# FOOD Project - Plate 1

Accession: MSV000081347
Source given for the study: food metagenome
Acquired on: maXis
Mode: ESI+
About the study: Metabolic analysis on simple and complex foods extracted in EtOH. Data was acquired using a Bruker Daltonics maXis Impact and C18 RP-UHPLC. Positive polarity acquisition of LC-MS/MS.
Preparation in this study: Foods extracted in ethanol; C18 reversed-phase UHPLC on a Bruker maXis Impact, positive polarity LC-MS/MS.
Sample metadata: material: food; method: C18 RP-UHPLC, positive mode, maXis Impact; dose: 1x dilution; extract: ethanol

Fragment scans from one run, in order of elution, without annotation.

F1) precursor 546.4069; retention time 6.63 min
71.086 (4)
89.061 (49)
133.088 (100)
134.092 (7)
147.083 (10)
149.098 (4)
177.115 (35)
209.121 (15)
221.139 (5)
247.209 (5)
273.225 (6)
335.263 (5)
339.229 (4)
476.324 (7)

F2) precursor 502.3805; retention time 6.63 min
89.060 (48)
133.088 (97)
134.093 (9)
147.083 (22)
149.103 (8)
176.994 (13)
177.115 (32)
195.006 (21)
209.121 (20)
273.225 (12)
313.279 (100)
314.282 (18)
335.263 (10)
459.252 (23)

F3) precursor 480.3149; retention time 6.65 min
89.062 (4)
95.089 (5)
97.104 (4)
98.985 (10)
155.010 (8)
173.023 (7)
216.067 (4)
239.237 (4)
308.301 (17)
309.298 (4)
313.277 (69)
339.294 (100)
340.297 (37)
341.308 (5)

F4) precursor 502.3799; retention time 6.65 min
71.087 (14)
89.062 (63)
98.985 (9)
133.089 (100)
134.093 (9)
147.082 (30)
155.014 (13)
177.113 (24)
195.007 (18)
209.119 (49)
313.276 (81)
314.279 (26)
335.258 (11)
459.251 (17)

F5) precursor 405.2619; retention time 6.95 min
86.099 (3)
283.266 (13)
284.265 (4)
293.133 (5)
311.189 (5)
327.164 (6)
329.202 (9)
353.176 (4)
355.192 (4)
405.261 (100)

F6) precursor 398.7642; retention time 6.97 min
86.096 (16)
125.000 (15)
163.016 (29)
184.073 (13)
198.968 (10)
216.978 (9)
293.179 (7)
311.191 (56)
312.193 (11)
321.211 (19)
329.202 (33)
339.222 (100)
340.226 (23)
357.231 (43)

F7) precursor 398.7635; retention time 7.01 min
86.098 (13)
125.000 (15)
163.017 (36)
184.073 (12)
216.978 (7)
293.176 (10)
311.189 (46)
312.194 (11)
321.209 (12)
329.200 (42)
330.206 (9)
339.221 (100)
340.227 (28)
357.231 (47)

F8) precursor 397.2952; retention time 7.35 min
86.098 (11)
121.066 (27)
124.999 (13)
163.016 (25)
165.092 (13)
184.074 (10)
216.981 (7)
311.190 (46)
312.194 (9)
321.208 (17)
329.199 (28)
339.220 (100)
340.224 (17)
357.232 (26)

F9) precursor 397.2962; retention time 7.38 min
86.096 (13)
121.064 (19)
125.001 (20)
163.016 (21)
184.074 (13)
216.979 (9)
311.192 (53)
321.211 (16)
329.198 (38)
330.201 (10)
339.222 (100)
340.224 (23)
357.232 (42)
358.235 (11)

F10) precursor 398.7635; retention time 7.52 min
86.097 (13)
125.000 (23)
163.015 (21)
184.074 (9)
198.968 (8)
216.979 (8)
293.178 (11)
311.190 (48)
312.196 (9)
321.211 (16)
329.200 (33)
339.221 (100)
340.226 (29)
357.232 (45)

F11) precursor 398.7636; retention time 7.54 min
86.096 (13)
125.000 (16)
163.015 (24)
184.074 (11)
216.980 (12)
311.191 (51)
312.193 (16)
321.208 (15)
329.199 (41)
330.202 (8)
339.222 (100)
340.224 (21)
357.230 (40)
358.231 (7)

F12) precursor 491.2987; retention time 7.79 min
339.222 (4)
476.308 (3)
488.354 (4)
491.298 (100)

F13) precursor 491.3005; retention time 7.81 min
251.050 (3)
255.231 (3)
307.106 (9)
339.224 (3)
363.177 (12)
476.315 (3)
488.364 (5)
491.300 (100)

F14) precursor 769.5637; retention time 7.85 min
146.983 (24)
184.074 (100)
185.079 (5)
504.348 (4)
575.505 (7)
576.506 (3)
597.485 (10)
598.485 (5)
707.467 (4)
721.477 (11)
722.487 (5)
758.570 (13)
759.572 (5)
766.542 (4)

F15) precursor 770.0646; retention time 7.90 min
86.098 (4)
146.983 (19)
184.074 (100)
185.077 (6)
476.314 (5)
504.345 (3)
575.503 (7)
597.489 (11)
598.489 (5)
721.484 (9)
722.480 (5)
758.575 (9)
759.571 (5)
767.543 (3)

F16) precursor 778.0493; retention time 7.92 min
86.097 (9)
146.982 (100)
164.993 (8)
265.254 (3)
467.253 (5)
476.314 (4)
504.344 (4)
575.505 (36)
576.506 (14)
597.487 (60)
598.490 (20)
721.479 (64)
722.483 (21)
723.485 (4)

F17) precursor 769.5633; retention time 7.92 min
86.096 (5)
146.982 (19)
184.074 (100)
185.078 (6)
504.346 (4)
575.508 (5)
597.483 (8)
598.489 (4)
721.477 (9)
722.480 (5)
754.528 (3)
758.568 (15)
759.574 (4)
766.531 (5)

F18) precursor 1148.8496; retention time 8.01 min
86.096 (5)
146.981 (10)
184.074 (100)
185.076 (7)
575.506 (5)
597.488 (9)
721.479 (20)
722.480 (10)
758.570 (42)
759.573 (20)
760.582 (5)
780.550 (72)
781.557 (34)
782.559 (8)

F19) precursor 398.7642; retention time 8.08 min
86.097 (19)
124.999 (16)
136.930 (8)
163.017 (29)
184.074 (15)
198.969 (8)
293.180 (9)
311.191 (67)
321.214 (24)
329.204 (49)
339.220 (100)
340.222 (26)
357.233 (55)
358.232 (13)

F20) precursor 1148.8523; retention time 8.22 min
146.982 (12)
184.074 (100)
185.079 (7)
575.504 (4)
597.488 (9)
598.484 (4)
721.480 (14)
722.483 (6)
758.569 (46)
759.572 (21)
760.577 (5)
780.553 (63)
781.556 (28)
782.557 (9)

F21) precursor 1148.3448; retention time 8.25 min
146.982 (8)
184.074 (100)
185.077 (6)
575.501 (5)
597.487 (8)
721.479 (16)
722.483 (6)
754.532 (4)
758.573 (40)
759.575 (20)
760.567 (5)
780.553 (63)
781.558 (26)
782.554 (6)

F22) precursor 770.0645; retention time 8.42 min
146.983 (15)
184.074 (100)
185.077 (5)
377.319 (4)
476.318 (5)
504.350 (4)
575.509 (8)
576.503 (4)
597.486 (11)
598.487 (3)
721.476 (8)
722.479 (3)
758.573 (10)
759.575 (4)

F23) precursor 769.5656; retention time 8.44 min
86.097 (3)
146.981 (18)
184.074 (100)
185.078 (6)
504.347 (3)
575.505 (6)
576.503 (3)
597.488 (9)
598.486 (4)
721.486 (9)
722.479 (5)
758.570 (14)
759.571 (8)
766.539 (3)

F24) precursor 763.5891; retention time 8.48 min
125.000 (2)
184.074 (100)
185.077 (25)
186.079 (10)
760.577 (11)
761.581 (3)

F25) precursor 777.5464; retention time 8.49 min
86.097 (9)
146.982 (100)
164.993 (8)
184.075 (4)
467.253 (4)
504.345 (3)
575.505 (38)
576.509 (12)
597.487 (73)
598.490 (22)
599.494 (3)
721.480 (73)
722.484 (24)
723.487 (3)

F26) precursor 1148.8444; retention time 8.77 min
125.000 (2)
146.983 (6)
184.074 (100)
185.076 (6)
575.504 (4)
597.486 (7)
721.476 (15)
722.483 (6)
758.569 (40)
759.574 (21)
760.578 (6)
780.552 (52)
781.555 (22)
782.560 (5)

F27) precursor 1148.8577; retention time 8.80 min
146.982 (5)
184.074 (100)
185.075 (7)
575.507 (4)
597.482 (5)
598.493 (3)
721.478 (13)
722.481 (7)
758.571 (42)
759.576 (22)
760.576 (4)
780.553 (53)
781.555 (26)
782.561 (5)

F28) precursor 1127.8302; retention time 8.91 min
146.984 (5)
184.074 (100)
185.077 (9)
575.502 (5)
597.484 (6)
721.479 (13)
722.487 (5)
758.487 (3)
758.572 (43)
759.575 (21)
760.578 (7)
780.554 (62)
781.555 (23)
782.560 (9)

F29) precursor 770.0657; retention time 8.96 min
146.982 (11)
157.102 (2)
184.073 (100)
185.076 (4)
377.319 (18)
378.329 (4)
476.312 (2)
575.504 (5)
597.486 (10)
598.485 (3)
721.479 (7)
722.481 (4)
758.579 (7)
759.574 (5)

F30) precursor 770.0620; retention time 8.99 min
146.981 (7)
184.074 (100)
185.078 (5)
377.320 (29)
378.328 (11)
476.323 (5)
575.507 (10)
576.507 (4)
597.481 (7)
598.485 (4)
721.478 (13)
722.483 (3)
758.569 (8)
759.577 (4)
